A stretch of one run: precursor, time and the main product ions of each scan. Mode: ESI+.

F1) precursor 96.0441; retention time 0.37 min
82.055 [100]
55.045 [96]
78.025 [57]
54.027 [40]
68.041 [36]
52.008 [31]
80.038 [31]
51.013 [21]
56.045 [18]
66.036 [17]
94.018 [15]
83.030 [14]
55.033 [13]
81.048 [12]
82.031 [11]
70.055 [10]
77.033 [10]

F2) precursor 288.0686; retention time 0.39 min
174.024 [100]
175.028 [23]
273.098 [6]
204.039 [5]

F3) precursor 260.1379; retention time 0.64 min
242.111 [100]
227.086 [63]
243.115 [24]
226.081 [23]
228.091 [19]
230.104 [19]
244.116 [15]
200.098 [14]
137.972 [10]
115.042 [9]
205.069 [9]
123.076 [9]
183.073 [8]
135.028 [7]
183.957 [7]
245.947 [7]
245.100 [6]
204.081 [6]
199.057 [6]
198.112 [5]
120.065 [5]
225.109 [5]

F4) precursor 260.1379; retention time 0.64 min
226.081 [100]
131.054 [20]
198.083 [19]
117.038 [18]
227.088 [17]
182.063 [16]
121.057 [14]
135.039 [13]
74.017 [13]
123.050 [12]
147.052 [12]
172.056 [12]
212.061 [11]
109.012 [10]
77.023 [10]
162.095 [9]
55.039 [8]
134.038 [8]
175.078 [7]
81.030 [7]
188.074 [7]
157.059 [7]

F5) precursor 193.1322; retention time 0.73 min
135.074 [100]
136.080 [26]
162.060 [9]
124.046 [8]
180.997 [8]
150.107 [7]
178.103 [7]
98.044 [7]
134.990 [7]
175.110 [6]
149.043 [6]
109.010 [6]
123.079 [5]
60.031 [5]
177.118 [5]
96.052 [5]
122.052 [5]
125.050 [5]
165.124 [5]
135.038 [5]
178.127 [4]
83.040 [4]

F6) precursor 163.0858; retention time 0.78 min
53.020 [100]
67.033 [85]
80.028 [79]
95.039 [66]
56.030 [42]
120.044 [35]
77.017 [32]
68.029 [30]
119.037 [29]
65.019 [26]
91.033 [24]
94.044 [21]
121.053 [21]
107.038 [20]
83.037 [19]
55.037 [17]
81.034 [17]
54.014 [15]
54.022 [12]
106.044 [12]
122.058 [12]
93.036 [12]

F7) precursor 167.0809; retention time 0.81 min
56.030 [100]
95.038 [46]
122.037 [35]
96.047 [33]
54.020 [31]
53.020 [25]
93.019 [20]
82.032 [17]
103.019 [17]
69.026 [17]
72.056 [17]
138.009 [16]
67.000 [16]
91.034 [15]
109.059 [14]
109.036 [14]
97.054 [12]
70.043 [9]
57.016 [8]
78.013 [8]
66.013 [8]
69.013 [8]

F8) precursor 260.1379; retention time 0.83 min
242.103 [100]
227.078 [50]
243.104 [17]
230.101 [10]
226.069 [9]
244.100 [8]
138.026 [4]
196.059 [4]
123.069 [4]
110.058 [4]
228.078 [4]
200.095 [3]
199.092 [3]
183.068 [3]
215.087 [3]
161.059 [3]
198.078 [3]
136.073 [3]
224.090 [3]
148.997 [3]
166.947 [3]
159.062 [2]

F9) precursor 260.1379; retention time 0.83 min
226.068 [100]
227.076 [39]
134.032 [15]
159.045 [12]
110.033 [9]
91.034 [8]
200.068 [7]
199.062 [6]
212.056 [6]
198.073 [6]
148.046 [6]
183.048 [6]
183.061 [5]
80.027 [5]
228.077 [5]
174.063 [5]
123.043 [5]
184.056 [5]
152.044 [5]
131.050 [5]
212.085 [5]
160.044 [5]

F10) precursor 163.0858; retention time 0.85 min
122.057 [100]
123.067 [80]
120.045 [45]
55.000 [34]
121.051 [32]
136.048 [27]
56.943 [21]
148.068 [20]
83.034 [16]
94.037 [14]

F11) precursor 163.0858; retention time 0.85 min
53.019 [100]
80.026 [71]
119.037 [42]
95.036 [31]
120.045 [30]
77.015 [25]
68.029 [20]
93.028 [19]
83.036 [19]
103.006 [14]
96.043 [14]
121.050 [13]
133.049 [12]
82.043 [11]
81.046 [11]
66.014 [11]
65.021 [9]
56.029 [9]
94.044 [8]
148.039 [7]
81.036 [7]
132.033 [6]

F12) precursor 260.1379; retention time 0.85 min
242.102 [100]
243.106 [40]
227.079 [40]
226.070 [12]
197.082 [10]
228.082 [9]
136.046 [7]
81.031 [6]
148.055 [6]
97.053 [6]
197.099 [6]
133.051 [6]
164.042 [6]
230.104 [6]
173.079 [5]
154.061 [5]
185.066 [5]
162.059 [5]
200.089 [4]
131.050 [4]
216.066 [4]
246.103 [4]

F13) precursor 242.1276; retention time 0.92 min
227.079 [100]
226.068 [31]
188.061 [21]
199.072 [17]
226.088 [14]
198.067 [14]
225.054 [12]
148.047 [12]
168.075 [12]
185.074 [11]
223.081 [9]
228.091 [9]
144.056 [8]
145.074 [7]
130.039 [7]
134.033 [7]
183.067 [6]
200.088 [6]
160.048 [6]
199.242 [5]
157.057 [5]
190.042 [5]

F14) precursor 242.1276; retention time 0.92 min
226.068 [100]
227.073 [35]
196.056 [33]
130.037 [20]
198.072 [16]
224.095 [16]
120.018 [15]
169.049 [13]
157.043 [13]
147.039 [12]
148.043 [12]
172.047 [12]
53.017 [11]
158.054 [11]
200.059 [11]
89.012 [10]
197.066 [10]
173.076 [10]
115.026 [10]
183.044 [9]
105.042 [9]
174.058 [9]

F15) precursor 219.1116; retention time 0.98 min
201.076 [100]
173.081 [37]
202.076 [16]
191.090 [11]
129.041 [10]
132.057 [9]
203.073 [9]
133.049 [9]
85.042 [9]
150.095 [8]
147.065 [8]
203.053 [8]
204.041 [8]
201.045 [7]
204.066 [7]
149.080 [6]
148.072 [6]
69.938 [6]
158.030 [6]
174.090 [6]
193.100 [6]
149.040 [5]

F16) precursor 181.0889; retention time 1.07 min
84.067 [100]
164.070 [54]
135.077 [48]
154.057 [36]
124.010 [27]
152.036 [21]
70.048 [20]
127.038 [20]
138.059 [19]
113.948 [19]
139.052 [17]

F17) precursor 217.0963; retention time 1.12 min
199.072 [100]
201.084 [53]
81.022 [43]
175.074 [39]
174.079 [25]
189.079 [21]
80.036 [20]
65.027 [19]
146.042 [17]
162.040 [17]
161.047 [17]
200.110 [16]
200.074 [15]
199.103 [15]
121.058 [15]
147.992 [14]
106.051 [12]
178.082 [11]
176.050 [11]
188.044 [10]
164.087 [9]
202.030 [9]

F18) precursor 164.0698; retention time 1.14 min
164.068 [100]
136.072 [8]
65.034 [6]
122.059 [6]
140.040 [4]
149.041 [4]
146.052 [4]
110.054 [3]
71.980 [3]
126.019 [3]
135.027 [3]
57.068 [3]
86.005 [3]
119.041 [2]
151.081 [2]
93.031 [2]
58.034 [2]
125.019 [2]
137.012 [2]
136.854 [1]
147.086 [1]
139.181 [1]

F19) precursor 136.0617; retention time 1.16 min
119.027 [100]
92.042 [23]
109.039 [20]
80.042 [18]
94.027 [18]
94.050 [15]
70.983 [13]
122.045 [13]
109.027 [12]
109.074 [10]
95.048 [9]
93.027 [8]
89.032 [7]
81.925 [6]
120.025 [6]
81.047 [5]
120.036 [4]
66.881 [4]
110.050 [3]
130.116 [3]
70.056 [3]
81.024 [3]

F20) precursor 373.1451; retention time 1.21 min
213.062 [100]
269.089 [82]
257.090 [39]
183.051 [31]
360.109 [16]
237.070 [14]
142.113 [14]
100.067 [14]
270.089 [13]
214.065 [11]
269.164 [10]
214.087 [10]
270.102 [10]
256.086 [10]
263.039 [9]
274.099 [9]
344.008 [8]
205.082 [8]
243.068 [8]
178.076 [7]
217.080 [5]
120.070 [5]

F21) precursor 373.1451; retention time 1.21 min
261.096 [100]
105.060 [82]
214.080 [79]
303.086 [77]
158.070 [76]
263.077 [73]
175.075 [71]
182.070 [68]
88.995 [67]
93.025 [67]
183.079 [67]
213.080 [59]
118.060 [57]
292.067 [52]
296.049 [49]
85.021 [48]
165.087 [47]
249.052 [47]
256.955 [46]
227.087 [46]
180.052 [42]
197.052 [41]

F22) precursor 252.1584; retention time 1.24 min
252.162 [100]
234.151 [26]
168.103 [9]
152.073 [7]
126.094 [5]
109.068 [3]
205.125 [3]
209.157 [3]
235.153 [3]
181.087 [2]
170.113 [1]
207.134 [1]
217.124 [1]
127.095 [1]
127.075 [1]
97.075 [1]
109.086 [1]
209.117 [1]
206.124 [1]
122.096 [1]
95.051 [1]
236.117 [1]

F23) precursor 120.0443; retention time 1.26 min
120.047 [100]
92.052 [75]
93.053 [9]
65.040 [8]
92.081 [2]
82.028 [2]

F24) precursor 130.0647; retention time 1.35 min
77.032 [100]
103.049 [59]
58.060 [23]
78.032 [17]
114.995 [12]
91.050 [12]
91.024 [10]
73.022 [9]
128.042 [9]
104.048 [7]
51.015 [6]
117.048 [4]

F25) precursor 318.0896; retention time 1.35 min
318.088 [100]
192.090 [9]
160.072 [6]
288.037 [5]
57.065 [5]
99.032 [5]
290.100 [5]
276.066 [4]
246.023 [4]
55.045 [4]
237.066 [3]
250.068 [3]
110.025 [3]
302.107 [3]
84.072 [3]
193.096 [3]
114.047 [3]
277.081 [2]
243.088 [2]
301.056 [2]
225.155 [2]
300.199 [1]

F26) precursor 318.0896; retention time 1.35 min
276.072 [100]
192.093 [70]
163.110 [44]
301.116 [35]
300.073 [29]
275.167 [29]
150.042 [28]
287.056 [26]
260.066 [24]
244.092 [23]
232.075 [23]
193.092 [21]
203.073 [21]
179.061 [21]
206.061 [20]
115.028 [20]
105.063 [20]
262.048 [20]
147.049 [18]
160.069 [17]
247.121 [16]
194.040 [16]

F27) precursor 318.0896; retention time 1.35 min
78.028 [100]
288.033 [88]
243.094 [76]
221.076 [70]
233.059 [66]
259.019 [64]
205.088 [61]
228.068 [60]
147.081 [56]
178.012 [55]
186.063 [52]
70.060 [51]
194.064 [47]
77.035 [44]
104.040 [43]
212.073 [43]
137.046 [43]
203.073 [43]
245.043 [42]
206.010 [40]
271.075 [40]
146.966 [40]

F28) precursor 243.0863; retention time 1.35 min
243.083 [100]
120.072 [94]
70.059 [49]
174.116 [36]
227.105 [34]
121.073 [23]
166.075 [21]
219.145 [19]
198.062 [19]
217.094 [14]
57.028 [13]
218.115 [13]
189.052 [9]
230.106 [9]
104.048 [8]
131.036 [8]
149.107 [8]
204.036 [8]
144.076 [8]
202.109 [7]
72.074 [6]
214.075 [6]

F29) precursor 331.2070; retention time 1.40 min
69.028 [100]
105.066 [35]
57.029 [29]
287.076 [22]
103.052 [17]
264.136 [17]
181.037 [16]
192.065 [15]
137.108 [15]
121.082 [14]
203.069 [14]
153.049 [13]
93.064 [13]
200.099 [13]
136.044 [13]
218.058 [12]
173.108 [12]
278.051 [12]
247.106 [12]
146.088 [11]
207.087 [11]
83.042 [11]

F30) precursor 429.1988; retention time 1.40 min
429.195 [100]
158.961 [5]
112.050 [3]
394.214 [3]
322.105 [3]
397.922 [2]
414.150 [2]
395.297 [2]
343.141 [2]
305.103 [2]
413.201 [2]
397.164 [2]
290.089 [2]
202.158 [2]
332.157 [1]
218.051 [1]
398.162 [1]
359.059 [1]
415.254 [1]
89.051 [1]
282.046 [1]
64.971 [1]

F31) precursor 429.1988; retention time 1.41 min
343.121 [100]
87.036 [72]
185.021 [68]
105.064 [67]
389.194 [61]
129.049 [55]
165.067 [54]
242.119 [50]
299.129 [47]
321.145 [44]
222.107 [38]
280.143 [37]
335.033 [35]
346.158 [35]
196.010 [33]
89.053 [33]
161.073 [33]
64.971 [32]
123.071 [32]
170.051 [31]
72.078 [31]
301.112 [30]

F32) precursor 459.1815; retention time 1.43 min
459.176 [100]
355.128 [13]
444.174 [12]
151.039 [8]
443.166 [6]
317.117 [5]
443.226 [4]
456.415 [4]
441.125 [4]
442.215 [4]
355.237 [3]
456.353 [2]
348.963 [1]

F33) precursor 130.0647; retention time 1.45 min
103.049 [100]
58.059 [66]
105.049 [46]
85.022 [38]
115.050 [28]
73.027 [26]
104.042 [23]
86.000 [20]
65.034 [9]
60.077 [8]

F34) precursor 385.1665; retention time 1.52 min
213.055 [100]
281.077 [82]
299.093 [76]
195.046 [55]
282.081 [38]
109.012 [23]
255.093 [20]
151.066 [19]
340.090 [17]
120.063 [15]
150.036 [15]
300.104 [14]
367.142 [14]
249.111 [12]
289.141 [11]
184.090 [11]
254.108 [8]
371.183 [8]
259.059 [7]
151.039 [7]
214.059 [7]
234.059 [6]

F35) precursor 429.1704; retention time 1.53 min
239.075 [100]
325.106 [81]
299.093 [73]
213.055 [38]
195.044 [33]
385.149 [13]
326.109 [13]
137.077 [12]
293.087 [11]
109.011 [11]
295.085 [11]
240.074 [10]
385.210 [10]
185.111 [9]
193.069 [9]
186.037 [8]
129.127 [8]
322.215 [8]
335.083 [8]
278.073 [8]
291.152 [7]
309.134 [7]

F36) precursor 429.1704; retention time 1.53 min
239.068 [100]
181.856 [67]
256.063 [62]
329.167 [58]
325.107 [57]
112.060 [52]
357.127 [51]
115.038 [49]
153.042 [46]
207.074 [45]
150.054 [44]
187.070 [41]
167.038 [36]
177.036 [35]
59.036 [32]
109.084 [30]
223.079 [30]
293.115 [28]
170.899 [26]
240.076 [26]
81.021 [26]
325.031 [24]

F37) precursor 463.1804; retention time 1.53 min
199.104 [100]
136.046 [80]
190.082 [69]
448.184 [65]
381.128 [59]
316.074 [56]
231.059 [50]
279.107 [49]
410.007 [48]
312.151 [46]
161.062 [43]
421.150 [40]
447.299 [36]
214.125 [35]
460.742 [34]
417.270 [34]
296.088 [33]
429.193 [33]
460.972 [30]
208.070 [29]
433.245 [29]
449.163 [28]

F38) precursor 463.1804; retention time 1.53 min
463.174 [100]
110.040 [22]
449.054 [15]
416.127 [14]
242.094 [13]
60.072 [11]
324.094 [10]
209.029 [10]
300.143 [10]
420.178 [9]
446.258 [9]
427.168 [8]
199.110 [7]
289.203 [7]
301.063 [6]
403.082 [6]
379.157 [6]
216.052 [6]
432.167 [6]
109.087 [6]
288.063 [6]
295.095 [6]

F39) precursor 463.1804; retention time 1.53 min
110.045 [100]
190.064 [57]
120.032 [56]
209.093 [55]
324.129 [54]
272.077 [53]
83.032 [48]
238.100 [46]
260.154 [45]
355.122 [42]
243.067 [39]
88.007 [36]
401.254 [35]
252.114 [34]
117.038 [34]
359.173 [32]
395.152 [32]
310.139 [32]
405.275 [31]
109.065 [31]
63.051 [31]
277.107 [30]

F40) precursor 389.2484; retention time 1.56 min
150.048 [100]
84.069 [90]
91.039 [89]
135.069 [77]
231.082 [69]
107.036 [66]
168.069 [63]
87.032 [62]
241.091 [61]
103.043 [56]
111.047 [53]
81.057 [51]
83.054 [50]
259.037 [47]
247.092 [43]
190.088 [42]
69.022 [39]
110.044 [38]
153.045 [36]
188.957 [35]
259.163 [34]
133.088 [31]

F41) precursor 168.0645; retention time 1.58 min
150.045 [100]
80.041 [38]
124.058 [24]
122.057 [23]
81.027 [21]
123.034 [20]
141.062 [19]
144.032 [18]
58.057 [17]
69.064 [17]
84.038 [17]
132.074 [17]
83.079 [16]
99.034 [16]
113.067 [16]
149.047 [15]
131.086 [14]
109.054 [12]
69.993 [11]
99.006 [11]
142.988 [11]
55.051 [9]

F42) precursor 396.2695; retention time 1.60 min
110.053 [100]
98.052 [79]
293.109 [74]
177.052 [71]
81.026 [71]
148.068 [70]
169.086 [70]
169.065 [69]
214.068 [62]
150.083 [58]
120.038 [58]
120.069 [58]
250.103 [56]
119.040 [55]
135.046 [55]
177.132 [54]
192.054 [54]
184.042 [53]
111.057 [52]
209.101 [52]
190.014 [50]
226.135 [49]

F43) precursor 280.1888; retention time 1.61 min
84.075 [100]
262.174 [98]
237.173 [85]
263.157 [81]
264.097 [73]
252.096 [68]
219.165 [58]
254.974 [56]
219.104 [53]
236.038 [52]
144.075 [50]
162.045 [47]
233.153 [39]
147.050 [37]
71.009 [37]
256.086 [36]
110.067 [36]
176.069 [34]
247.124 [34]
152.063 [33]
198.046 [32]
266.103 [32]

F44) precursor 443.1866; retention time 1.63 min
299.058 [100]
339.087 [96]
253.047 [96]
300.062 [43]
213.018 [35]
144.030 [31]
168.986 [31]
145.035 [30]
388.043 [28]
254.056 [26]
122.989 [22]
385.094 [21]
330.010 [21]
254.093 [20]
122.017 [19]
167.024 [18]
331.027 [18]
111.031 [17]
195.005 [17]
399.279 [15]
127.022 [15]
371.173 [14]

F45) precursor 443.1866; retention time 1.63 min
135.995 [100]
136.008 [75]
97.017 [74]
263.049 [73]
203.043 [68]
253.050 [62]
161.057 [60]
202.933 [59]
123.061 [59]
187.030 [57]
167.010 [57]
132.068 [46]
168.030 [40]
186.022 [40]
228.025 [39]
291.016 [37]
150.985 [35]
309.101 [35]
253.015 [34]
165.981 [34]
108.977 [32]
239.101 [30]

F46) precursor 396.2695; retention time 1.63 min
271.083 [100]
209.018 [67]
244.004 [66]
181.049 [63]
378.100 [60]
313.070 [54]
270.070 [40]
196.046 [39]
282.188 [39]
361.107 [39]
366.225 [36]
378.248 [36]
127.998 [34]
299.063 [32]
336.200 [32]
263.994 [32]
368.069 [31]
303.977 [31]
320.014 [29]
378.208 [29]
185.996 [29]
259.050 [27]

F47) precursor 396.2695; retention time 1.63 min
86.051 [100]
124.024 [77]
82.019 [74]
119.998 [74]
119.036 [60]
195.006 [58]
201.037 [57]
138.042 [55]
136.047 [52]
155.058 [51]
222.968 [46]
336.980 [43]
292.014 [42]
154.001 [40]
275.045 [39]
71.007 [38]
383.085 [38]
334.162 [37]
208.028 [37]
110.016 [36]
195.045 [36]
311.907 [36]

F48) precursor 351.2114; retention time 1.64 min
107.022 [100]
80.956 [71]
145.033 [66]
176.970 [66]
95.038 [64]
105.028 [55]
191.034 [49]
158.005 [47]
134.026 [46]
111.031 [46]
116.002 [45]
80.990 [44]
260.074 [44]
81.023 [43]
161.026 [43]
144.986 [42]
133.038 [42]
110.010 [41]
124.027 [40]
187.069 [38]
292.178 [37]
233.062 [35]

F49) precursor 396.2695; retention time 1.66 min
335.194 [100]
378.188 [80]
338.074 [74]
270.062 [54]
139.984 [53]
299.017 [53]
360.155 [42]
353.120 [39]
213.071 [38]
380.006 [36]
353.088 [36]
336.053 [34]
363.180 [33]
366.072 [32]
242.104 [31]
337.166 [31]
195.048 [27]
347.039 [27]
336.090 [27]
284.035 [24]
219.053 [24]
163.015 [19]

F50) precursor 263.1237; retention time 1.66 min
80.992 [100]
150.039 [91]
205.071 [66]
245.133 [61]
193.016 [54]
179.025 [46]
246.018 [45]
163.057 [38]
218.036 [37]
151.060 [37]
203.030 [36]
217.003 [35]
204.807 [33]
236.132 [31]
138.982 [30]
190.994 [27]
147.026 [27]
217.111 [25]
119.036 [21]
247.128 [20]
189.076 [18]
180.016 [16]

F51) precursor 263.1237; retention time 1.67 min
105.020 [100]
93.020 [91]
67.012 [54]
56.994 [48]
148.008 [47]
161.028 [45]
120.950 [44]
151.057 [43]
92.002 [43]
248.107 [41]
169.021 [40]
152.028 [40]
191.005 [39]
144.026 [34]
64.994 [32]
176.880 [27]
54.975 [27]
159.036 [25]
131.022 [25]
130.029 [25]
221.034 [25]
68.990 [25]

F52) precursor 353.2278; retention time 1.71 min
234.018 [100]
144.011 [83]
309.018 [76]
335.022 [73]
251.087 [54]
126.001 [46]
234.996 [46]
102.041 [43]
176.996 [42]
180.044 [42]
195.042 [39]
95.996 [33]
196.027 [32]
158.027 [30]
84.984 [27]
174.985 [26]
338.105 [24]
307.149 [22]
312.095 [21]
335.160 [18]
171.103 [17]
174.045 [16]

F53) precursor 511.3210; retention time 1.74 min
202.997 [100]
331.210 [51]
332.207 [25]
74.016 [24]
81.021 [17]
152.057 [10]
277.173 [10]
107.037 [9]
403.291 [9]
112.024 [9]
334.230 [8]
342.122 [8]
344.082 [8]
300.027 [8]
319.099 [8]
139.020 [8]
156.083 [8]
111.052 [7]
235.075 [7]
189.073 [6]
350.218 [6]
218.062 [6]

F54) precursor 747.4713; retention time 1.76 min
380.177 [100]
362.180 [46]
221.070 [44]
348.180 [38]
551.063 [38]
603.357 [36]
492.214 [35]
123.003 [33]
240.172 [32]
267.090 [31]
475.269 [30]
465.003 [30]
729.434 [29]
387.720 [28]
491.234 [28]
546.316 [27]
704.427 [26]
731.434 [25]
275.018 [24]
462.079 [23]
282.031 [21]
346.189 [21]

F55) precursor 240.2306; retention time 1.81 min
84.036 [100]
214.155 [6]
68.997 [4]
71.042 [4]
85.040 [4]
151.934 [4]
225.012 [3]
222.011 [3]
56.009 [2]

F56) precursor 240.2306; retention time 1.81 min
84.035 [100]
85.039 [25]
56.009 [11]
55.015 [8]
64.997 [7]
72.891 [7]
132.027 [7]
172.030 [7]
58.035 [4]
227.064 [4]
115.996 [4]
173.020 [3]
201.050 [3]
210.028 [3]
68.988 [2]

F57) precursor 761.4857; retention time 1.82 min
380.168 [100]
371.155 [97]
140.013 [95]
716.440 [89]
394.195 [89]
603.352 [82]
247.047 [80]
745.457 [78]
490.298 [69]
278.962 [67]
376.192 [66]
534.315 [66]
399.005 [65]
117.037 [61]
389.010 [60]
301.100 [55]
508.248 [55]
385.151 [53]
169.000 [51]
394.211 [48]
454.020 [47]
360.208 [46]

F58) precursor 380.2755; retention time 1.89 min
86.049 [100]
194.058 [90]
210.030 [80]
188.028 [73]
57.995 [67]
200.012 [66]
95.039 [64]
127.020 [63]
223.025 [62]
60.985 [58]
59.007 [57]
79.007 [56]
295.166 [56]
97.961 [51]
92.007 [46]
111.008 [42]
122.005 [34]
186.009 [33]
189.049 [33]
56.992 [32]
167.031 [32]
320.981 [29]

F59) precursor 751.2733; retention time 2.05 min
407.100 [100]
408.077 [66]
273.044 [38]
490.186 [36]
572.232 [36]
462.218 [35]
345.103 [32]
69.990 [14]
440.031 [13]
581.553 [10]

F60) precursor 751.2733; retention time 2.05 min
561.174 [100]
148.973 [91]
407.078 [83]
475.107 [75]
259.055 [73]
678.299 [65]
201.999 [54]
648.207 [49]
440.074 [47]
234.995 [45]
456.024 [41]
476.188 [40]
374.211 [40]
561.136 [39]
665.240 [36]
390.074 [33]
493.135 [32]
172.924 [27]
735.480 [25]
316.227 [25]
634.362 [23]
462.200 [20]

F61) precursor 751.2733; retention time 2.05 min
234.999 [100]
389.065 [83]
303.031 [83]
363.042 [46]
322.036 [44]
493.116 [38]
539.171 [34]
316.233 [32]
321.047 [30]
407.090 [30]
390.061 [29]
179.126 [27]
579.157 [25]
115.016 [23]
216.989 [20]
315.167 [20]
691.203 [20]
304.028 [20]
305.029 [18]
408.083 [17]
411.151 [17]
218.230 [16]

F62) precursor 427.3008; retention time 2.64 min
427.304 [100]

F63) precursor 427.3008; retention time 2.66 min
427.306 [100]
197.103 [2]
147.070 [2]
87.040 [2]
424.827 [1]
413.324 [1]
115.057 [1]

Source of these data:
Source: Antarctic bacteria
Mass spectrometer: Agilent QTOF
Preparation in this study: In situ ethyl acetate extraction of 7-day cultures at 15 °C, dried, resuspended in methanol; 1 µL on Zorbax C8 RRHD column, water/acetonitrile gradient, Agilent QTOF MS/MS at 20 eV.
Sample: treatment: sodium nitroprusside (SNP)
Data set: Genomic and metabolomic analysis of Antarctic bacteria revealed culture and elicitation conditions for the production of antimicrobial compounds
